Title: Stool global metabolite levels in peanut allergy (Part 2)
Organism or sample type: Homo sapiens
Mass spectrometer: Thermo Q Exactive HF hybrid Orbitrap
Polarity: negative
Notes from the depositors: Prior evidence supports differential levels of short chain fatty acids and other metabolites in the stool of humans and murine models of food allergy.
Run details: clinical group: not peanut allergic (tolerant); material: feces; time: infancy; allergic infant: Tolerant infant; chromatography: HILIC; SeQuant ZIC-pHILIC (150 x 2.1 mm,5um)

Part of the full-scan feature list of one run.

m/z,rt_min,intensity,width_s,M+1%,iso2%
222.077,5.86,1.7e5,25,17,-
195.052,5.86,9.7e4,13,-,-
232.082,5.86,5.7e4,34,-,-
168.066,5.86,5.2e4,27,-,-
133.050,5.86,4.9e4,9,-,-
166.982,5.86,4.5e4,16,-,-
262.129,5.86,4.2e4,21,-,-
417.158,5.86,4.1e4,32,-,-
85.029,5.86,3.6e4,22,-,-
201.040,5.86,3.5e4,33,-,-
146.423,5.86,3.4e4,18,-,-
103.039,5.89,1.0e5,14,-,-
182.045,5.89,6.8e4,24,-,-
214.072,5.89,6.7e4,44,-,-
201.088,5.91,5.4e4,15,-,-
436.199,5.91,4.6e4,27,-,-
111.040,5.93,2.2e5,8,-,-
129.055,5.93,4.8e4,11,-,-
114.935,5.93,4.4e4,8,-,-
284.125,5.93,4.4e4,48,-,-
178.595,5.93,4.0e4,19,-,-
143.107,5.96,1.7e5,40,-,-
186.077,5.96,1.2e5,29,-,-
358.198,5.96,7.1e4,47,-,-
216.087,5.96,6.7e4,29,-,-
267.658,5.96,6.3e4,20,-,-
99.044,5.96,4.7e4,18,-,-
194.042,5.96,4.4e4,21,-,-
219.131,5.96,4.2e4,39,-,-
145.751,5.96,4.2e4,19,-,-
112.040,5.96,3.9e4,31,-,-
228.037,5.96,3.9e4,8,-,-
278.114,5.96,3.5e4,24,-,-
208.075,5.98,2.0e5,27,27,-
156.066,5.98,1.5e5,24,-,-
197.118,5.98,8.6e4,20,-,-
181.017,5.98,7.4e4,20,-,-
173.045,5.98,5.9e4,7,-,-
106.040,5.98,5.3e4,11,-,-
96.969,5.98,5.2e4,14,-,-
433.237,5.98,4.6e4,34,-,-
240.056,5.98,4.6e4,24,-,-
206.049,5.98,3.6e4,28,-,-
103.039,6.00,8.1e4,11,-,-
117.055,6.00,6.6e4,11,-,-
283.566,6.00,6.5e4,18,-,-
160.061,6.00,6.0e4,32,-,-
169.098,6.00,5.5e4,39,-,-
194.041,6.00,5.4e4,24,-,-
313.196,6.00,5.2e4,37,-,-
293.100,6.00,4.9e4,22,-,-
168.033,6.00,4.3e4,20,-,-
160.043,6.02,1.8e5,34,-,-
151.984,6.02,7.1e4,21,-,-
160.427,6.02,6.2e4,21,-,-
98.024,6.02,3.7e4,32,-,-
114.935,6.02,3.6e4,9,-,-
83.049,6.04,2.0e5,19,-,-
122.024,6.04,9.3e4,8,-,-
116.071,6.04,3.7e4,12,-,-
157.014,6.04,3.5e4,14,-,-
145.050,6.07,1.5e5,24,-,-
143.034,6.07,5.7e4,24,-,-
201.087,6.07,5.4e4,31,-,-
100.039,6.07,4.3e4,39,-,-
104.017,6.07,3.6e4,16,-,-
73.039,6.09,8.4e4,9,-,-
207.087,6.09,5.5e4,35,-,-
235.082,6.09,4.2e4,29,-,-
177.022,6.12,1.9e5,20,-,-
211.072,6.12,1.1e5,23,-,-
88.048,6.12,6.0e4,16,-,-
185.067,6.15,2.7e5,17,-,-
206.996,6.15,1.6e5,13,-,-
145.013,6.15,1.2e5,14,-,-
114.055,6.15,1.1e5,5,-,-
121.029,6.15,1.0e5,37,-,-
263.077,6.15,7.4e4,37,-,-
217.071,6.15,5.6e4,84,-,-
422.175,6.15,4.6e4,31,-,-
99.044,6.15,4.3e4,22,-,-
125.035,6.15,3.8e4,21,-,-
131.071,6.15,3.8e4,21,-,-
103.998,6.15,3.7e4,22,-,-
373.176,6.15,3.4e4,24,-,-
233.066,6.17,1.8e5,28,-,-
160.007,6.17,1.6e5,18,-,-
277.165,6.17,7.9e4,28,-,-
219.050,6.17,6.4e4,25,-,-
154.062,6.17,5.2e4,25,-,-
243.051,6.17,4.9e4,13,-,-
116.071,6.17,4.3e4,14,-,-
432.243,6.17,3.9e4,12,-,-
266.089,6.17,3.8e4,19,-,-
197.045,6.17,3.4e4,45,-,-
230.590,6.19,9.6e4,12,-,-
215.067,6.19,8.1e4,29,-,-
257.078,6.19,6.6e4,16,-,-
285.123,6.19,6.4e4,18,-,-
130.086,6.19,6.0e4,14,-,-
162.048,6.19,5.5e4,17,-,-
158.045,6.19,5.3e4,8,-,-
136.019,6.19,5.2e4,16,-,-
110.975,6.19,5.2e4,11,-,-
282.102,6.19,3.8e4,11,-,-
191.060,6.19,3.5e4,14,-,-
124.006,6.21,9.8e4,9,-,-
113.024,6.21,5.3e4,11,-,-
115.039,6.21,5.0e4,18,-,-
95.979,6.21,4.9e4,35,-,-
306.056,6.21,4.8e4,17,-,-
135.044,6.21,4.2e4,11,-,-
123.901,6.21,3.8e4,22,-,-
100.040,6.21,3.7e4,14,-,-
129.055,6.21,3.6e4,11,-,-
134.046,6.24,8.2e4,29,-,-
202.072,6.24,6.6e4,32,-,-
203.056,6.24,4.8e4,49,-,-
185.603,6.24,3.7e4,7,-,-
74.033,6.26,1.9e5,10,-,-
218.044,6.26,1.2e5,7,-,-
185.045,6.26,1.1e5,22,-,-
372.214,6.26,1.0e5,31,-,-
129.018,6.26,9.4e4,8,-,-
175.024,6.26,7.2e4,15,-,-
179.099,6.26,6.4e4,28,-,-
245.139,6.26,5.7e4,11,-,-
257.139,6.26,5.5e4,26,-,-
480.220,6.26,5.0e4,17,-,-
307.103,6.26,4.8e4,15,-,-
110.975,6.26,4.4e4,16,-,-
364.125,6.26,4.1e4,28,-,-
290.125,6.26,3.7e4,6,-,-
73.017,6.28,2.6e5,5,-,-
124.006,6.28,1.3e5,11,-,-
288.156,6.28,1.2e5,66,-,-
145.013,6.28,6.2e4,5,-,-
166.957,6.28,4.0e4,32,-,-
187.061,6.30,1.0e5,40,-,-
177.040,6.30,8.2e4,25,-,-
315.167,6.30,8.2e4,25,-,-
345.210,6.30,7.0e4,25,-,-
241.144,6.30,6.2e4,37,-,-
359.207,6.30,5.3e4,20,-,-
371.266,6.30,5.1e4,33,-,-
271.130,6.30,4.9e4,14,-,-
135.044,6.30,4.8e4,26,-,-
322.140,6.30,4.6e4,29,-,-
253.072,6.30,4.4e4,19,-,-
536.322,6.30,4.1e4,7,-,-
110.956,6.30,3.9e4,12,-,-
198.076,6.30,3.8e4,7,-,-
200.056,6.30,3.4e4,23,-,-
244.130,6.32,1.6e5,24,-,-
157.086,6.32,1.5e5,22,-,-
202.108,6.32,9.1e4,17,-,-
177.022,6.32,7.8e4,6,-,-
243.087,6.32,7.6e4,29,-,-
247.082,6.32,7.4e4,32,-,-
257.066,6.32,7.1e4,28,-,-
80.010,6.32,6.8e4,8,-,-
240.085,6.32,6.5e4,21,-,-
122.024,6.32,6.3e4,12,-,-
123.901,6.32,6.0e4,61,-,-
267.657,6.32,5.8e4,9,-,-
389.193,6.32,5.5e4,29,-,-
110.957,6.32,5.1e4,12,-,-
114.935,6.32,4.8e4,25,-,-
625.297,6.32,4.8e4,16,72,-
74.989,6.32,4.7e4,16,-,-
241.071,6.32,4.6e4,28,-,-
527.279,6.32,4.2e4,6,-,-
279.233,6.32,4.0e4,7,-,-
88.039,6.32,4.0e4,23,-,-
343.117,6.32,3.8e4,8,-,-
295.064,6.32,3.8e4,7,-,-
174.985,6.32,3.7e4,36,-,-
102.063,6.32,3.7e4,12,-,-
91.039,6.32,3.7e4,28,-,-
131.034,6.32,3.6e4,22,-,-
251.103,6.32,3.4e4,11,-,-
258.146,6.35,2.6e5,26,15,-
221.066,6.35,1.7e5,22,-,-
93.033,6.35,1.4e5,14,-,-
280.028,6.35,9.7e4,16,-,-
221.093,6.35,6.9e4,19,-,-
159.029,6.35,5.5e4,13,-,-
189.059,6.35,4.7e4,14,-,-
219.087,6.35,4.6e4,19,-,-
393.188,6.35,4.5e4,6,-,-
146.081,6.35,4.1e4,17,-,-
455.222,6.35,3.8e4,11,-,-
424.182,6.35,3.8e4,9,-,-
155.034,6.35,3.6e4,7,-,-
504.283,6.35,3.5e4,9,-,-
135.055,6.35,3.5e4,9,-,-
101.023,6.37,4.9e4,22,-,-
621.298,6.37,3.6e4,21,-,-
271.119,6.37,3.6e4,22,-,-
189.039,6.37,3.6e4,14,-,-
385.060,6.39,6.5e4,14,-,-
87.008,6.39,6.1e4,18,-,-
633.797,6.39,5.6e4,32,57,-
107.060,6.39,4.8e4,20,-,-
241.108,6.39,4.6e4,26,-,-
310.146,6.39,4.6e4,22,-,-
213.124,6.39,4.4e4,8,-,-
169.050,6.39,4.3e4,6,-,-
407.167,6.39,4.1e4,9,-,-
289.566,6.39,3.7e4,10,-,-
230.103,6.41,2.6e5,21,-,-
283.119,6.41,2.5e5,21,-,-
142.050,6.41,2.0e5,25,-,-
503.280,6.41,9.7e4,47,-,-
206.045,6.41,6.6e4,16,-,-
345.177,6.41,6.0e4,36,-,-
88.039,6.41,5.7e4,12,-,-
215.128,6.41,5.3e4,21,-,-
130.086,6.41,4.9e4,8,-,-
229.098,6.41,4.8e4,44,-,-
107.060,6.41,4.6e4,17,-,-
269.139,6.41,4.6e4,18,-,-
103.998,6.41,4.3e4,14,-,-
227.128,6.41,4.0e4,33,-,-
239.070,6.41,3.8e4,15,-,-
262.094,6.41,3.7e4,8,-,-
133.057,6.44,6.9e4,8,-,-
391.172,6.44,5.8e4,19,-,-
154.062,6.44,5.2e4,15,-,-
143.070,6.44,4.9e4,7,-,-
203.092,6.44,4.0e4,26,-,-
379.172,6.44,3.8e4,18,-,-
140.035,6.44,3.5e4,15,-,-
134.046,6.47,2.6e5,15,-,-
141.055,6.47,9.0e4,14,-,-
114.055,6.47,7.2e4,25,-,-
145.050,6.47,5.4e4,24,-,-
116.071,6.47,5.1e4,12,-,-
633.295,6.49,9.2e4,25,-,-
181.050,6.49,8.7e4,6,-,-
250.104,6.49,7.4e4,25,40,-
88.039,6.49,5.0e4,9,-,-
75.033,6.49,5.0e4,8,-,-
302.064,6.49,4.2e4,8,-,-
267.124,6.51,1.4e5,33,20,-
169.050,6.51,5.4e4,14,-,-
454.168,6.51,4.1e4,21,-,-
82.953,6.54,2.6e5,9,-,-
173.045,6.54,1.1e5,39,-,-
201.088,6.54,7.4e4,28,-,-
84.950,6.54,6.6e4,11,-,-
130.086,6.54,4.7e4,9,-,-
274.141,6.54,4.2e4,48,-,-
173.081,6.56,1.4e5,21,-,-
191.056,6.56,1.3e5,25,-,-
537.125,6.56,9.6e4,15,31,-
116.071,6.56,4.8e4,6,-,-
160.427,6.56,3.7e4,21,-,-
431.222,6.58,2.5e5,29,19,-
190.018,6.58,2.0e5,17,-,-
439.172,6.58,1.6e5,23,25,-
268.059,6.58,1.5e5,15,-,-
181.050,6.58,1.3e5,14,-,-
208.061,6.58,7.6e4,18,-,-
302.950,6.58,4.1e4,19,-,-
177.040,6.58,4.0e4,16,-,-
144.066,6.60,2.3e5,21,6,-
384.196,6.60,1.4e5,18,18,-
248.023,6.60,6.3e4,20,-,-
93.000,6.60,5.9e4,22,-,-
329.059,6.60,4.4e4,17,-,-
238.072,6.62,1.4e5,24,-,-
133.057,6.62,9.9e4,11,-,-
349.002,6.62,6.2e4,15,-,-
216.087,6.65,3.9e4,33,-,-
268.561,6.65,3.7e4,16,-,-
169.061,6.67,2.3e5,20,8,-
367.013,6.67,1.1e5,16,15,-
159.029,6.67,7.4e4,26,-,-
116.071,6.67,6.3e4,7,-,-
364.997,6.70,1.3e5,22,18,-
167.034,6.70,9.6e4,21,-,-
96.969,6.70,6.7e4,50,-,-
196.028,6.70,6.0e4,15,-,-
130.087,6.70,4.6e4,15,-,-
380.992,6.70,4.4e4,17,-,-
125.024,6.70,4.1e4,17,-,-
113.035,6.70,4.1e4,22,-,-
410.087,6.70,3.7e4,11,-,-
129.019,6.72,2.3e5,18,-,-
287.150,6.72,7.5e4,33,-,-
93.000,6.72,4.9e4,19,-,-
223.064,6.72,4.7e4,21,-,-
141.066,6.72,4.4e4,4,-,-
210.125,6.74,5.0e4,28,-,-
145.050,6.76,4.1e4,37,-,-
127.039,6.76,3.4e4,7,-,-
178.017,6.78,7.4e4,15,-,-
159.077,6.78,5.6e4,17,-,-
141.066,6.78,5.0e4,11,-,-
101.023,6.78,4.7e4,21,-,-
413.130,6.78,4.2e4,23,-,-
115.039,6.78,4.1e4,29,-,-
114.935,6.78,4.0e4,27,-,-
115.076,6.81,2.4e5,63,-,-
147.029,6.81,1.4e5,23,-,-
265.093,6.81,1.2e5,24,-,-
349.161,6.81,9.1e4,25,-,-
501.264,6.81,5.2e4,25,39,-
85.028,6.81,4.9e4,17,-,-
135.044,6.81,4.2e4,23,-,-
129.019,6.83,1.4e5,7,-,-
103.020,6.83,7.2e4,16,-,-
143.071,6.83,5.3e4,14,-,-
235.072,6.86,3.8e4,17,-,-
135.066,6.88,1.6e5,20,-,-
96.969,6.88,6.4e4,17,-,-
299.072,6.88,5.5e4,56,-,-
103.021,6.88,5.2e4,15,-,-
265.044,6.88,4.6e4,18,-,-
171.587,6.88,4.3e4,14,-,-
80.964,6.88,3.9e4,16,-,-
111.040,6.88,3.7e4,18,-,-
220.976,6.90,4.9e4,15,-,-
154.050,6.90,4.8e4,8,-,-
127.039,6.90,3.6e4,25,-,-
245.139,6.93,5.6e4,43,-,-
166.957,6.93,3.8e4,24,-,-
204.981,6.95,1.6e5,13,-,-
324.023,6.95,1.6e5,25,-,-
206.996,6.95,1.1e5,53,-,-
344.182,6.95,9.4e4,30,-,-
175.097,6.95,7.2e4,20,-,-
159.041,6.95,4.7e4,13,-,-
112.022,6.95,4.6e4,10,-,-
196.992,6.95,4.1e4,15,-,-
292.140,6.95,3.7e4,43,-,-
114.055,6.95,3.5e4,23,-,-
201.088,6.95,3.4e4,13,-,-
130.087,6.97,5.8e4,23,-,-
405.206,7.01,2.3e5,22,18,-
164.035,7.01,7.9e4,18,-,-
213.007,7.01,7.2e4,22,-,-
396.127,7.01,7.0e4,18,-,-
216.051,7.01,5.3e4,24,-,-
257.067,7.01,4.8e4,34,-,-
270.067,7.01,3.5e4,20,-,-
245.078,7.04,1.2e5,20,-,-
270.576,7.04,1.1e5,30,30,-
163.024,7.04,3.9e4,18,-,-
304.151,7.06,4.5e4,31,-,-
154.050,7.06,4.4e4,9,-,-
254.067,7.06,4.3e4,19,-,-
129.055,7.06,3.5e4,15,-,-
466.204,7.09,7.7e4,26,23,-
90.027,7.09,4.7e4,19,-,-
85.028,7.09,4.6e4,57,-,-
173.095,7.09,4.3e4,12,-,-
129.091,7.09,3.8e4,20,-,-
164.109,7.09,3.7e4,19,-,-
188.092,7.11,9.1e4,28,-,-
135.059,7.11,7.2e4,11,-,-
279.233,7.11,4.9e4,68,-,-
350.109,7.13,2.5e5,27,18,-
117.055,7.13,2.2e5,20,-,-
199.037,7.13,6.3e4,21,-,-
115.039,7.13,4.8e4,14,-,-
89.039,7.13,4.3e4,19,-,-
154.050,7.13,4.1e4,6,-,-
261.061,7.13,3.6e4,20,-,-
107.049,7.15,1.1e5,7,-,-
95.979,7.15,6.6e4,52,-,-
542.160,7.15,5.5e4,30,38,-
251.103,7.15,4.6e4,26,-,-
141.018,7.15,4.3e4,13,-,-
304.614,7.15,4.2e4,17,-,-
197.005,7.15,3.8e4,5,-,-
171.587,7.15,3.4e4,23,-,-
157.012,7.17,2.3e5,17,-,-
229.071,7.17,1.5e5,28,-,-
219.013,7.17,6.3e4,19,-,-
121.559,7.17,6.1e4,28,-,-
283.177,7.17,5.4e4,20,-,-
98.024,7.17,4.0e4,19,-,-
173.064,7.17,3.8e4,17,-,-
146.045,7.17,3.7e4,11,-,-
203.103,7.19,1.5e5,25,-,-
143.034,7.19,1.5e5,22,-,-
199.097,7.19,8.7e4,20,-,-
176.056,7.19,8.4e4,20,-,-
74.990,7.19,6.2e4,5,-,-
179.038,7.19,6.0e4,17,-,-
173.093,7.19,5.7e4,23,-,-
106.041,7.19,4.3e4,8,-,-
88.039,7.19,3.9e4,37,-,-
113.035,7.19,3.9e4,21,-,-
205.087,7.22,1.1e5,19,-,-
135.002,7.22,6.2e4,20,-,-
218.067,7.22,5.2e4,16,-,-
92.021,7.22,5.2e4,94,-,-
